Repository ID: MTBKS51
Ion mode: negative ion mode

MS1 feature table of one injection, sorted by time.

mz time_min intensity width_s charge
126.880 12.06 3.0e0 5 -
103.922 12.07 8.1e0 7 -
405.275 12.08 2.2e1 5 -
174.831 12.08 1.2e1 4 -
157.867 12.08 5.1e0 7 -
159.867 12.10 8.1e0 4 -
151.877 12.10 6.1e0 10 -
162.984 12.11 1.3e1 8 -
187.861 12.11 9.1e0 4 -
197.862 12.11 7.1e0 4 -
339.201 12.11 7.1e0 5 -
141.872 12.12 1.1e1 4 -
134.991 12.12 7.1e0 3 -
265.144 12.13 1.0e1 6 -
189.867 12.13 5.1e0 3 -
117.931 12.13 2.5e1 4 -
163.853 12.13 1.2e1 4 -
486.280 12.13 9.1e0 4 -
178.861 12.13 8.1e0 5 -
177.849 12.13 4.1e0 4 -
137.008 12.14 2.5e1 9 -
199.809 12.15 1.6e1 6 -
141.868 12.15 9.1e0 5 -
311.164 12.17 2.3e1 4 -
103.916 12.17 5.1e0 6 -
134.895 12.18 3.0e1 4 -
114.935 12.18 1.6e1 5 -
144.918 12.18 1.2e1 4 -
189.852 12.18 4.1e0 5 -
172.833 12.19 1.9e1 4 -
114.930 12.19 1.5e1 6 -
187.983 12.19 4.9e0 3 -
197.812 12.19 3.0e1 12 -
162.984 12.19 1.1e1 5 -
125.873 12.21 2.7e1 20 -
199.802 12.21 1.3e1 8 -
117.928 12.22 3.5e1 3 -
199.846 12.22 1.4e1 9 -
207.836 12.22 8.1e0 6 -
102.948 12.23 2.1e1 11 -
197.807 12.24 2.7e1 8 -
160.843 12.24 2.3e1 7 -
190.857 12.24 5.1e0 6 -
381.231 12.24 4.7e0 4 -
172.835 12.24 1.8e1 3 -
206.969 12.24 1.4e1 6 -
173.875 12.24 9.1e0 6 -
178.975 12.24 9.1e0 5 -
155.867 12.24 8.0e0 4 -
188.850 12.24 4.1e0 5 -
183.018 12.25 9.1e0 9 -
101.931 12.25 6.7e0 4 -
157.866 12.25 4.1e0 3 -
153.878 12.26 6.7e0 3 -
187.975 12.26 6.1e0 5 -
127.875 12.27 1.5e1 4 -
485.292 12.28 2.4e1 9 -
134.990 12.28 1.1e1 4 -
217.888 12.28 3.0e0 4 -
137.011 12.29 2.8e1 12 -
157.863 12.30 5.1e0 3 -
160.847 12.30 2.4e1 3 -
125.927 12.30 1.5e1 5 -
134.895 12.31 3.4e1 21 -
206.976 12.33 1.4e1 4 -
141.870 12.33 8.0e0 4 -
270.870 12.33 6.1e0 4 -
101.938 12.35 1.2e1 3 -
103.921 12.35 9.1e0 10 -
168.836 12.36 2.3e1 5 -
113.930 12.37 7.1e0 5 -
157.866 12.38 5.1e0 8 -
199.855 12.39 1.9e1 11 -
199.798 12.40 1.3e1 5 -
128.931 12.40 5.1e0 7 -
137.007 12.41 2.8e1 4 -
122.893 12.41 5.2e0 4 -
325.172 12.41 6.1e0 3 -
172.834 12.42 2.5e1 8 -
155.868 12.42 5.1e0 4 -
170.835 12.44 2.8e1 11 -
197.808 12.44 2.6e1 5 -
195.809 12.44 1.5e1 8 -
134.990 12.44 7.6e0 3 -
137.010 12.45 2.7e1 3 -
117.928 12.45 2.6e1 9 -
162.984 12.45 1.4e1 6 -
104.929 12.45 3.0e0 4 -
127.871 12.46 1.4e1 10 -
206.970 12.46 7.1e0 3 -
114.937 12.46 1.2e1 6 -
100.932 12.48 4.1e1 22 -
485.282 12.48 3.3e1 8 -
125.932 12.49 1.9e1 5 -
174.827 12.49 1.3e1 7 -
195.815 12.50 1.9e1 5 -
153.871 12.50 8.6e0 7 -
135.896 12.50 8.3e0 6 -
144.923 12.50 6.1e0 4 -
125.873 12.51 2.2e1 3 -
112.989 12.51 1.0e1 3 -
101.928 12.52 1.0e1 6 -
183.011 12.52 1.0e1 3 -
308.751 12.52 5.1e0 3 -
197.812 12.52 3.1e1 9 -
265.148 12.52 8.1e0 3 -
405.273 12.54 2.2e1 5 -
146.943 12.54 1.0e1 4 -
125.928 12.55 1.7e1 5 -
179.845 12.55 6.9e0 5 -
170.838 12.56 3.2e1 6 -
102.949 12.56 1.6e1 8 -
114.932 12.56 1.1e1 3 -
118.905 12.58 6.1e0 4 -
173.872 12.58 6.1e0 4 -
202.933 12.59 4.1e0 7 -
485.295 12.60 3.5e1 6 -
706.475 12.60 4.1e0 4 -
150.906 12.60 4.1e0 4 -
125.879 12.61 2.1e1 3 -
183.018 12.61 9.1e0 7 -
187.858 12.61 7.1e0 4 -
117.928 12.62 3.0e1 5 -
195.812 12.62 2.0e1 6 -
113.925 12.62 9.1e0 5 -
160.846 12.63 2.6e1 16 -
153.871 12.63 8.1e0 7 -
123.904 12.63 8.1e0 4 -
279.167 12.63 7.1e0 6 -
168.841 12.63 2.4e1 13 -
162.842 12.64 1.7e1 10 -
134.989 12.65 6.5e0 6 -
270.868 12.65 6.1e0 4 -
137.009 12.66 2.8e1 19 -
112.986 12.66 1.1e1 8 -
183.012 12.67 1.2e1 5 -
103.917 12.67 6.1e0 8 -
102.949 12.68 2.2e1 4 -
117.931 12.68 2.1e1 5 -
161.868 12.68 1.6e1 9 -
234.816 12.68 5.1e0 5 -
134.898 12.68 2.0e1 4 -
312.170 12.68 1.1e1 6 -
134.894 12.69 3.2e1 13 -
743.479 12.70 3.0e0 5 -
103.924 12.71 8.1e0 3 -
250.144 12.71 5.1e0 4 -
707.448 12.72 9.1e0 4 -
172.834 12.73 2.5e1 4 -
102.953 12.73 2.1e1 4 -
113.923 12.73 6.1e0 2 -
210.834 12.73 5.1e0 4 -
168.844 12.74 1.7e1 4 -
182.857 12.74 6.1e0 3 -
170.832 12.74 2.7e1 4 -
125.875 12.74 1.9e1 6 -
162.983 12.75 9.1e0 4 -
518.966 12.76 7.1e0 4 -
117.930 12.77 3.6e1 14 -
117.927 12.78 3.0e1 7 -
170.837 12.78 2.9e1 3 -
217.857 12.79 4.1e0 5 -
104.930 12.79 4.1e0 4 -
172.835 12.80 2.3e1 5 -
178.981 12.80 7.5e0 11 -
172.875 12.80 7.1e0 4 -
160.847 12.81 2.2e1 4 -
168.839 12.81 2.1e1 5 -
135.900 12.81 7.1e0 7 -
486.290 12.82 1.8e1 9 -
127.873 12.82 1.5e1 15 -
339.205 12.82 1.2e1 2 -
123.905 12.82 6.1e0 5 -
125.926 12.83 1.5e1 3 -
104.926 12.84 4.1e0 3 -
137.012 12.85 2.9e1 6 -
405.263 12.85 2.2e1 10 -
293.179 12.85 1.3e1 5 -
169.878 12.85 5.1e0 5 -
299.260 12.85 5.1e0 7 -
103.923 12.85 5.1e0 7 -
134.893 12.87 3.0e1 4 -
172.831 12.87 2.2e1 7 -
162.983 12.87 1.0e1 6 -
637.153 12.88 9.1e0 4 -
200.857 12.89 8.7e0 7 -
708.475 12.89 3.0e0 4 -
161.857 12.90 1.2e1 3 -
160.843 12.90 2.0e1 5 -
112.987 12.90 9.1e0 4 -
325.181 12.91 9.1e0 2 -
182.863 12.91 3.0e0 3 -
136.896 12.92 1.2e1 4 -
128.933 12.92 6.3e0 4 -
168.838 12.94 2.2e1 4 -
123.904 12.94 6.6e0 3 -
180.865 12.95 9.1e0 11 -
183.017 12.95 1.0e1 5 -
293.181 12.95 5.1e0 4 -
174.831 12.96 1.1e1 5 -
